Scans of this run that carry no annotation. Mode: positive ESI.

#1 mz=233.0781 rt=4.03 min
88.0228 5
99.9874 26
117.9917 4
117.9991 22
118.0875 5
136.0088 5
175.1139 5
188.9704 8
193.1344 5
206.9806 8
211.9866 5
228.9608 4
233.0783 100

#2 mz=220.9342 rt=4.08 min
90.9770 100
91.0552 8
119.0494 25
135.0451 8
153.9812 5
161.0974 4
163.0406 22
163.0777 17
178.1251 34

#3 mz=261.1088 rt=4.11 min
90.9772 100
149.0253 38
175.0300 12
245.1571 12

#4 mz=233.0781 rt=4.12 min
88.0229 11
99.9885 21
117.9911 3
117.9990 15
118.0874 6
119.9096 3
127.0456 3
136.0089 7
161.9911 3
170.9585 4
175.0769 4
188.9700 9
193.1331 4
206.9816 11
229.9973 4
233.0780 100

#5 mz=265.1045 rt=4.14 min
79.0205 43
99.0452 100
106.0979 42
123.0817 52
145.0656 55
219.0918 71
248.1395 60

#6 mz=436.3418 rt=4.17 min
114.9211 3
149.0232 100
150.0280 12
163.1325 3
167.0235 3
167.0357 20
232.8031 3
375.2007 3

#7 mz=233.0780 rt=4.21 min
88.0230 15
92.0121 3
99.9886 27
117.9990 28
160.0316 3
166.1506 3
170.9593 4
188.9705 6
206.9802 11
220.7598 4
233.0780 100

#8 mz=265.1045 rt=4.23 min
95.0502 3
99.0453 4
99.0816 3
191.1097 3
209.1212 3
220.9076 4
241.2708 3
247.1358 3
265.1085 100

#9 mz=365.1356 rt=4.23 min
90.9779 100
140.0695 29
161.0905 28
195.0556 29
224.9411 31
299.1263 28

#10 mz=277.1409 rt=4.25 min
80.9490 20
83.0867 4
90.9660 4
90.9777 8
91.0555 6
93.0709 4
117.0708 6
149.0231 92
213.9248 10
219.0586 17
231.9368 7
233.1345 6
268.0474 5
277.1450 100

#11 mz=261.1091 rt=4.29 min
90.9770 63
100.0604 5
113.0615 8
118.0874 6
121.1019 5
149.0231 34
175.0290 7
181.8542 5
236.9353 7
261.1079 100

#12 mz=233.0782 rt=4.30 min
88.0226 7
99.9885 28
117.9992 23
174.1298 7
188.9701 4
193.1328 4
206.9803 10
207.0245 3
228.9658 3
233.0778 100

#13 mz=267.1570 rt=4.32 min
81.0709 6
90.9776 8
93.0711 7
95.0866 7
99.0450 16
109.1024 9
121.0667 7
121.1025 6
125.0603 6
135.0815 5
161.1340 5
173.0971 6
174.1169 6
209.1190 8
245.0722 6
249.1509 5
251.2041 5
263.0831 4
267.1607 100

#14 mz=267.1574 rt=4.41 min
81.0709 6
90.9778 12
94.0424 5
95.0868 9
99.0816 7
109.1021 5
111.0823 6
119.0866 7
191.1074 9
209.1196 20
245.0724 7
249.1513 13
267.1561 100

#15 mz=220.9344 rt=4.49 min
90.0235 4
90.9771 100
91.0553 7
105.0707 4
111.9691 6
117.0705 4
119.0492 39
133.0655 4
135.0459 15
149.0134 4
149.0244 9
163.0409 17
163.0769 8
174.9862 5
175.0300 7
175.1127 4
178.1226 41
193.0406 5
198.9826 4

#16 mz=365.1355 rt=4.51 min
90.9777 100
96.9600 26
140.0688 35
192.7825 35
303.8448 38

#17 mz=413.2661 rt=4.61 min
80.9487 8
90.9778 8
140.0691 6
189.0171 7
301.1467 23
413.2651 100

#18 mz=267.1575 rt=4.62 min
81.0709 7
83.0497 5
83.0866 7
90.9778 10
93.0711 8
95.0869 8
99.0814 6
107.0870 7
109.0660 8
123.0817 8
133.1021 5
147.1181 6
158.9658 7
189.1293 9
195.1238 6
209.1186 7
249.1511 8
249.1875 9
250.1876 5
267.1562 100

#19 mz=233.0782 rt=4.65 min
88.0227 6
99.9883 17
117.9991 15
118.0875 3
139.1406 3
170.9592 5
188.9703 6
206.9805 7
233.0777 100

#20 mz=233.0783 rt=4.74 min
88.0225 11
99.9829 3
99.9883 19
117.9988 15
118.0877 3
123.0818 4
170.9591 4
193.1332 5
206.9797 5
233.0782 100

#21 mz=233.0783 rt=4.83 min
88.0225 8
99.9882 16
117.9992 15
168.8669 3
174.1295 4
179.1100 4
193.1337 6
206.9794 7
233.0781 100

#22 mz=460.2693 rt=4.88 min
107.0870 6
119.0857 100
120.0906 12
135.0805 23
136.0851 3
140.0696 2
415.2177 8

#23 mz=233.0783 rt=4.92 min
76.0711 4
79.0070 4
81.0713 5
88.0226 7
95.0864 6
99.9881 11
117.9985 7
118.0879 4
154.9979 5
174.1292 5
206.9819 5
233.0781 100

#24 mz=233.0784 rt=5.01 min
83.9529 5
88.0230 22
99.9882 7
105.0709 5
117.9986 5
135.1188 6
147.0816 8
179.0715 6
193.1338 7
193.9326 7
233.0780 100

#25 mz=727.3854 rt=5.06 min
78.9625 3
81.0711 3
93.8661 3
95.0870 4
109.1026 16
125.0969 4
184.0752 6
337.1043 100
338.1147 21
467.3731 37
468.3819 8
561.3012 4
713.2344 4

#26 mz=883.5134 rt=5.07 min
79.0554 13
81.0345 17
81.0711 28
83.0865 8
85.1024 7
95.0869 36
99.0816 10
105.0714 10
109.1026 49
121.1024 7
131.0867 8
139.1129 9
173.1194 19
184.0752 9
275.2038 20
293.2104 54
294.2192 11
313.2781 29
314.2826 7
467.3735 100
468.3862 29
523.4090 21
587.4733 7
605.4882 25
606.4888 13
623.4971 31
624.4943 9
625.5004 7

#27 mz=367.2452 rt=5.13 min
81.0704 2
82.0553 2
95.0867 4
97.1023 2
137.0390 2
184.2146 2
277.7824 2
302.8847 2
321.2397 49
322.2431 13
327.1930 15
367.2446 100

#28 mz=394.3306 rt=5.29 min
81.0709 2
89.0610 2
149.0250 2
150.0280 2
184.0765 1
188.9751 1
260.8818 1
279.1280 1
299.1933 1
349.2363 2
355.1912 2
394.3286 100

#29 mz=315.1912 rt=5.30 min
81.0710 2
95.0868 2
105.0349 18
149.0596 100
150.0632 11
213.1296 4
227.1443 2
269.1937 3
271.1707 2
299.2047 2
315.1906 71

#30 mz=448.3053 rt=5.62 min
145.0647 31
145.0875 4
146.0683 3
147.0824 3
173.0958 5
201.1015 3
201.1272 100
202.1305 16
203.1444 4
229.1253 3
255.1416 3
257.1898 19
258.1973 4
273.1483 20
274.1515 5
283.1327 9
284.1398 3
301.1430 22
302.1472 4
319.1186 3
319.1536 59
320.1570 16
329.2106 10
330.2207 3
339.2009 2
357.2052 6
375.2163 62
376.2196 20

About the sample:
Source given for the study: drinking fountain
Acquired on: Q Exactive
Preparation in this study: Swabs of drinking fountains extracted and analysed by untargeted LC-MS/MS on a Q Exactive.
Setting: public drinking fountain
Material: drinking fountain swab
Study: Wide MS Course Human Habitat Group 5
Tags: Metabolomics, Meta-metabolimcs
